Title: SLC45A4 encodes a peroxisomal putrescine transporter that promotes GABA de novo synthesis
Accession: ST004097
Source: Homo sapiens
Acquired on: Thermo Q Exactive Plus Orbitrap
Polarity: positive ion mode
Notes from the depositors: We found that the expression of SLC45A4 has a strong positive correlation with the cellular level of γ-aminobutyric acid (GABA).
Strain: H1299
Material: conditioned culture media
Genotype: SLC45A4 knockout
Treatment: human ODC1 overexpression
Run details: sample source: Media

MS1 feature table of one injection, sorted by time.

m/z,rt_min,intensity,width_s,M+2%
391.054,3.21,4.6e4,15,-
714.065,3.21,1.2e5,16,-
338.051,3.22,1.4e5,17,-
340.048,3.22,1.3e5,17,-
554.058,3.22,6.8e4,16,-
223.046,3.22,6.5e4,22,-
393.051,3.22,4.6e4,14,-
150.113,3.22,1.9e5,18,-
707.076,3.23,1.1e5,19,-
336.053,3.23,7.0e4,18,-
721.056,3.23,6.4e4,19,-
342.045,3.23,4.5e4,16,-
552.061,3.23,9.0e4,11,-
553.059,3.23,8.6e4,15,-
497.060,3.23,5.1e4,14,-
499.057,3.24,6.5e4,19,-
177.044,3.25,4.6e4,14,-
448.051,3.25,6.8e4,19,-
179.041,3.27,4.4e4,14,-
252.171,3.28,4.7e4,19,-
117.030,3.28,4.4e4,14,-
719.059,3.29,1.9e5,19,-
446.054,3.29,1.1e5,19,-
716.062,3.29,8.0e4,17,-
501.054,3.29,5.3e4,13,-
556.886,3.29,4.7e4,11,-
444.057,3.29,1.1e5,15,-
551.062,3.29,6.7e4,14,-
175.097,3.33,4.4e4,61,-
251.041,3.36,5.3e4,18,-
84.056,3.36,4.7e4,14,-
305.158,3.37,6.2e4,23,-
210.080,3.37,8.7e4,10,-
141.041,3.38,1.9e5,22,-
234.170,3.38,4.8e4,31,-
232.047,3.38,9.9e4,38,-
158.067,3.38,5.0e4,20,-
249.073,3.39,1.8e5,12,-
250.058,3.39,1.2e5,12,-
270.074,3.39,5.4e4,92,-
172.097,3.39,5.3e4,29,-
118.062,3.40,4.9e4,21,-
138.055,3.40,4.9e4,30,-
720.020,3.40,7.6e4,15,-
158.056,3.40,7.2e4,24,-
178.073,3.40,5.0e4,7,-
156.102,3.40,4.9e4,32,-
152.071,3.40,4.6e4,45,-
564.360,3.40,4.5e4,3,-
116.046,3.41,1.3e5,24,-
282.155,3.41,5.6e4,122,-
344.207,3.41,5.6e4,12,-
556.887,3.41,4.5e4,3,-
176.953,3.41,5.0e4,25,-
156.984,3.42,1.3e5,29,-
274.202,3.42,1.1e5,9,-
113.035,3.42,8.3e4,24,-
328.212,3.42,4.7e4,13,-
593.905,3.42,4.5e4,2,-
218.108,3.42,4.4e4,7,-
139.087,3.42,4.4e4,20,-
221.079,3.42,1.7e5,11,-
718.023,3.42,9.5e4,15,-
256.264,3.42,6.9e4,36,-
111.067,3.42,5.0e4,25,-
196.007,3.42,4.4e4,21,-
183.052,3.43,1.2e5,13,-
113.054,3.43,5.5e4,21,-
235.118,3.43,5.0e4,21,-
152.057,3.43,1.0e5,6,-
140.046,3.43,8.6e4,26,-
139.062,3.44,1.1e5,24,-
202.144,3.44,4.9e4,5,-
153.091,3.44,4.4e4,10,-
203.068,3.45,2.6e5,12,-
182.068,3.45,1.2e5,32,-
143.057,3.45,9.0e4,13,-
284.295,3.45,5.8e4,23,-
722.017,3.45,5.2e4,11,-
179.118,3.45,4.8e4,37,-
269.090,3.45,4.4e4,7,-
297.218,3.45,1.2e5,30,-
188.128,3.45,6.1e4,17,-
211.985,3.45,5.4e4,30,-
80.949,3.46,1.6e5,23,-
189.074,3.46,7.0e4,8,-
188.071,3.46,2.4e5,11,-
216.940,3.46,5.2e4,16,-
228.196,3.46,5.0e4,26,-
188.092,3.46,4.7e4,18,-
159.092,3.47,2.1e5,11,-
232.023,3.47,6.5e4,67,-
243.064,3.47,5.9e4,23,-
141.066,3.47,4.7e4,39,-
158.981,3.47,4.4e4,15,-
214.943,3.47,7.7e4,14,-
82.946,3.47,6.7e4,23,-
187.058,3.47,5.0e4,5,-
267.196,3.47,4.5e4,4,-
714.028,3.47,4.4e4,8,-
369.224,3.48,5.0e4,17,-
392.288,3.49,4.5e4,14,-
157.076,3.49,5.1e4,5,-
267.172,3.50,4.4e4,16,-
201.074,3.51,1.2e5,29,-
828.677,3.51,6.0e4,10,-
121.040,3.51,5.6e4,6,-
244.264,3.51,4.6e4,41,-
589.940,3.51,5.6e4,4,-
181.134,3.51,5.5e4,22,-
568.922,3.51,5.5e4,3,-
286.126,3.51,5.0e4,16,-
306.264,3.51,4.5e4,2,-
567.942,3.52,2.2e5,12,-
610.932,3.52,2.2e5,8,-
533.886,3.52,1.5e5,9,-
231.084,3.52,1.3e5,37,-
589.963,3.52,1.4e5,11,-
593.906,3.52,1.4e5,4,-
574.938,3.52,1.2e5,22,-
613.944,3.52,1.1e5,11,-
366.140,3.53,6.3e4,11,-
342.239,3.53,4.4e4,18,-
586.964,3.53,1.4e5,14,-
930.709,3.53,5.3e4,6,-
594.940,3.53,5.0e4,2,-
403.102,3.53,5.0e4,15,-
115.076,3.54,4.5e4,2,-
291.253,3.55,4.9e4,19,-
107.071,3.55,4.4e4,61,-
73.029,3.56,4.8e4,4,-
558.918,3.57,4.7e4,1,-
685.849,3.57,8.4e4,10,-
564.890,3.57,6.0e4,12,-
581.916,3.58,5.8e4,11,-
242.100,3.58,5.6e4,57,-
553.896,3.58,5.2e4,7,-
672.409,3.58,5.0e4,13,-
631.965,3.58,5.0e4,6,-
126.067,3.58,4.4e4,8,-
312.166,3.59,5.5e4,244,-
606.871,3.59,4.9e4,2,-
304.903,3.59,4.7e4,10,-
504.338,3.59,4.5e4,21,-
488.395,3.60,5.8e4,44,-
129.019,3.60,5.5e4,119,-
323.197,3.60,4.7e4,39,-
197.122,3.60,4.4e4,11,-
279.074,3.63,5.6e4,54,-
115.076,3.63,4.5e4,15,-
179.118,3.64,4.8e4,12,-
223.059,3.64,4.5e4,34,-
182.139,3.64,4.4e4,7,-
135.115,3.66,8.9e4,8,-
103.055,3.68,7.8e4,11,-
275.110,3.68,7.5e4,37,-
130.098,3.68,5.3e4,8,-
199.073,3.69,4.7e4,16,-
138.055,3.70,8.2e4,15,-
403.102,3.70,4.6e4,15,-
118.066,3.72,8.1e4,38,-
216.028,3.73,9.4e4,27,-
289.293,3.74,5.1e4,156,-
203.934,3.74,4.6e4,10,-
584.859,3.76,4.4e4,3,-
218.007,3.76,4.9e4,3,-
183.010,3.77,6.0e4,28,-
139.018,3.77,4.9e4,23,-
369.224,3.78,4.8e4,19,-
256.014,3.79,1.8e5,32,-
596.916,3.79,9.2e4,17,-
631.965,3.79,4.9e4,6,-
523.863,3.79,4.7e4,8,-
564.360,3.79,4.6e4,8,-
476.866,3.79,4.5e4,3,-
298.186,3.79,4.4e4,18,-
304.903,3.79,4.5e4,4,-
573.912,3.80,1.7e5,22,-
495.869,3.80,1.6e5,5,-
616.919,3.80,6.4e4,8,-
592.940,3.80,5.9e4,3,-
345.931,3.80,5.0e4,7,-
478.860,3.80,2.1e5,36,-
242.053,3.83,5.1e4,27,-
295.159,3.83,4.9e4,11,-
158.013,3.83,4.7e4,18,-
203.996,3.83,8.3e4,28,-
460.312,3.84,4.5e4,3,-
146.019,3.84,5.4e4,22,-
200.034,3.85,1.3e5,26,-
199.999,3.85,7.0e4,31,-
184.057,3.86,5.6e4,21,-
496.305,3.87,5.4e4,30,-
242.023,3.87,1.1e5,30,-
184.046,3.87,5.7e4,34,-
159.970,3.88,1.2e5,31,-
551.918,3.88,4.9e4,3,-
205.994,3.88,4.5e4,19,-
580.910,3.88,2.5e5,10,-
176.997,3.88,2.1e5,31,-
577.872,3.88,1.6e5,8,-
617.888,3.88,1.4e5,7,-
668.823,3.88,1.3e5,7,-
616.918,3.88,8.5e4,7,-
222.149,3.88,5.0e4,22,-
146.081,3.88,4.5e4,34,-
476.866,3.88,4.5e4,5,-
368.265,3.89,4.9e4,5,-
141.984,3.89,1.4e5,31,-
241.973,3.89,6.4e4,20,-
400.255,3.89,5.0e4,34,-
166.055,3.89,4.9e4,23,-
218.007,3.89,4.7e4,9,-
202.144,3.89,4.5e4,27,-
180.979,3.90,6.8e4,24,-
222.005,3.90,2.3e5,25,-
239.978,3.90,1.6e5,21,-
280.954,3.90,6.4e4,26,-
266.175,3.91,4.8e4,5,-
183.062,3.91,5.5e4,26,-
202.001,3.92,1.8e5,31,-
258.030,3.92,4.5e4,20,-
181.015,3.93,1.6e5,32,-
256.024,3.93,5.1e4,5,-
672.409,3.93,5.0e4,4,-
276.003,3.93,4.6e4,10,-
204.994,3.94,1.2e5,33,-
201.997,3.94,8.2e4,23,-
140.068,3.94,6.2e4,23,-
592.940,3.94,5.6e4,12,-
628.884,3.94,4.6e4,5,-
196.155,3.94,4.6e4,5,-
174.149,3.94,4.5e4,13,-
460.312,3.94,4.5e4,9,-
536.886,3.94,2.0e5,9,-
512.896,3.94,1.5e5,8,-
599.915,3.94,1.3e5,8,-
556.886,3.94,1.0e5,13,-
593.905,3.94,5.9e4,11,-
551.917,3.94,5.9e4,2,-
828.677,3.94,5.3e4,1,-
656.949,3.94,5.2e4,8,-
631.966,3.94,5.1e4,7,-
345.931,3.94,5.0e4,4,-
267.172,3.94,4.5e4,7,-
482.406,3.95,5.9e4,113,-
606.871,3.95,4.8e4,9,-
201.976,3.97,5.1e4,21,-
240.181,3.97,6.2e4,51,-
270.074,3.97,5.3e4,30,-
289.070,3.99,6.7e4,10,-
342.239,3.99,5.6e4,11,-
373.175,4.00,4.6e4,4,-
176.140,4.00,2.1e5,7,-
401.208,4.00,1.9e5,11,-
612.961,4.00,5.4e4,4,-
395.239,4.00,4.7e4,14,-
115.062,4.02,2.6e5,7,-
598.944,4.02,6.0e4,4,-
248.043,4.02,5.8e4,13,-
302.197,4.04,5.8e4,107,-
335.182,4.04,7.8e4,11,-
132.054,4.04,4.4e4,9,-
555.891,4.05,1.2e5,9,-
133.099,4.05,5.8e4,12,-
89.055,4.06,1.4e5,8,-
89.048,4.06,7.3e4,8,-
177.039,4.08,5.7e4,14,-
430.266,4.08,5.0e4,13,-
139.087,4.08,4.5e4,8,-
129.139,4.09,5.5e4,20,-
150.179,4.09,5.1e4,10,-
562.846,4.09,4.7e4,4,-
448.266,4.10,4.4e4,4,-
213.160,4.10,4.6e4,10,-
496.305,4.11,7.4e4,12,-
350.327,4.11,6.9e4,197,-
592.941,4.11,6.7e4,6,-
228.196,4.11,4.7e4,2,-
616.918,4.12,6.5e4,6,-
420.269,4.12,5.8e4,3,-
175.097,4.12,4.7e4,4,-
606.871,4.12,5.4e4,4,-
196.155,4.13,4.9e4,24,-
400.255,4.15,4.6e4,8,-
504.339,4.15,4.4e4,8,-
574.941,4.15,1.6e5,6,-
610.931,4.15,1.2e5,5,-
250.165,4.15,6.7e4,7,-
121.125,4.15,6.6e4,5,-
575.914,4.15,5.7e4,5,-
641.934,4.15,5.4e4,3,-
617.949,4.15,5.1e4,5,-
591.938,4.16,2.4e5,6,-
595.915,4.16,2.3e5,8,-
643.929,4.16,2.2e5,6,-
657.945,4.16,2.2e5,6,-
562.895,4.16,1.9e5,5,-
521.868,4.16,1.6e5,5,-
544.904,4.16,9.1e4,5,-
605.867,4.16,9.1e4,6,-
593.905,4.16,6.8e4,5,-
568.898,4.16,5.5e4,4,-
655.950,4.16,4.8e4,1,-
562.847,4.16,4.6e4,4,-
539.899,4.16,6.2e4,5,-
446.261,4.16,5.4e4,18,-
235.118,4.16,4.5e4,19,-
298.186,4.17,7.0e4,23,-
153.077,4.18,4.9e4,7,-
182.139,4.18,4.8e4,12,-
195.186,4.20,4.7e4,17,-
74.061,4.20,4.6e4,67,-
93.022,4.21,5.8e4,64,-
177.039,4.21,5.3e4,6,-
89.048,4.21,4.6e4,3,-
202.144,4.21,4.4e4,10,-
100.051,4.21,7.9e4,15,-
128.954,4.22,6.3e4,26,-
150.179,4.22,4.9e4,6,-
157.170,4.22,4.6e4,7,-
300.114,4.22,6.2e4,24,-
178.108,4.22,4.6e4,4,-
105.114,4.23,9.4e4,6,-
402.234,4.23,8.7e4,27,-
584.860,4.23,5.6e4,3,-
585.898,4.23,5.4e4,7,-
593.940,4.23,5.3e4,6,-
596.916,4.23,5.2e4,7,-
400.255,4.23,4.6e4,7,-
145.097,4.23,4.5e4,1,-
105.105,4.24,1.7e5,6,-
536.886,4.24,6.3e4,7,-
357.283,4.24,4.4e4,2,-
581.899,4.24,1.7e5,12,-
239.089,4.24,1.0e5,28,-
148.114,4.24,1.0e5,6,-
169.127,4.24,6.1e4,122,-
95.025,4.24,4.4e4,3,-
650.396,4.25,6.0e4,60,-
512.896,4.25,5.8e4,7,-
592.941,4.25,5.5e4,11,-
228.196,4.25,5.0e4,7,-
322.186,4.26,6.7e4,45,-
586.964,4.26,5.6e4,4,-
191.128,4.26,4.4e4,14,-
141.066,4.26,6.4e4,58,-
606.871,4.26,6.0e4,7,-
616.919,4.26,5.5e4,4,-
291.253,4.26,4.6e4,21,-
388.212,4.27,8.2e4,24,-
437.291,4.27,5.1e4,24,-
121.040,4.27,5.8e4,54,-
644.930,4.27,5.1e4,7,-
641.934,4.27,4.8e4,6,-
276.003,4.27,4.6e4,18,-
104.075,4.28,1.0e5,4,-
113.071,4.28,7.4e4,82,-
98.072,4.28,4.6e4,14,-
353.117,4.29,1.7e5,20,-
206.139,4.29,1.1e5,52,-
86.061,4.29,6.1e4,216,-
183.102,4.29,5.5e4,135,-
385.278,4.29,4.7e4,5,-
323.197,4.29,4.7e4,24,-
119.086,4.29,4.6e4,10,-
619.883,4.29,4.5e4,4,-
629.913,4.29,1.5e5,15,-
598.928,4.29,1.3e5,15,-
570.881,4.29,7.5e4,16,-
567.884,4.29,7.3e4,14,-
293.196,4.29,5.8e4,131,-
210.186,4.29,4.8e4,13,-
268.212,4.30,5.2e4,29,-
192.123,4.30,1.1e5,10,-
430.266,4.30,5.2e4,3,-
138.066,4.30,5.1e4,20,-
551.877,4.30,5.0e4,3,-
369.224,4.30,4.5e4,11,-
567.904,4.31,1.0e5,17,-
262.113,4.31,6.8e4,25,-
539.901,4.31,6.7e4,13,-
127.062,4.31,4.7e4,16,-
209.139,4.31,4.7e4,3,-
550.875,4.32,2.2e5,19,-
238.165,4.33,5.6e4,125,-
548.880,4.33,4.7e4,12,-
512.859,4.34,1.3e5,19,-
366.140,4.34,1.2e5,26,-
509.847,4.34,1.2e5,17,-
529.886,4.34,1.0e5,19,-
587.909,4.34,9.5e4,15,-
615.899,4.34,7.1e4,15,-
541.851,4.34,5.1e4,2,-
90.092,4.34,1.5e5,25,-
385.210,4.34,1.1e5,28,-
194.147,4.34,7.1e4,38,-
153.103,4.34,5.8e4,175,-
672.410,4.34,4.7e4,5,-
184.133,4.35,6.3e4,42,-
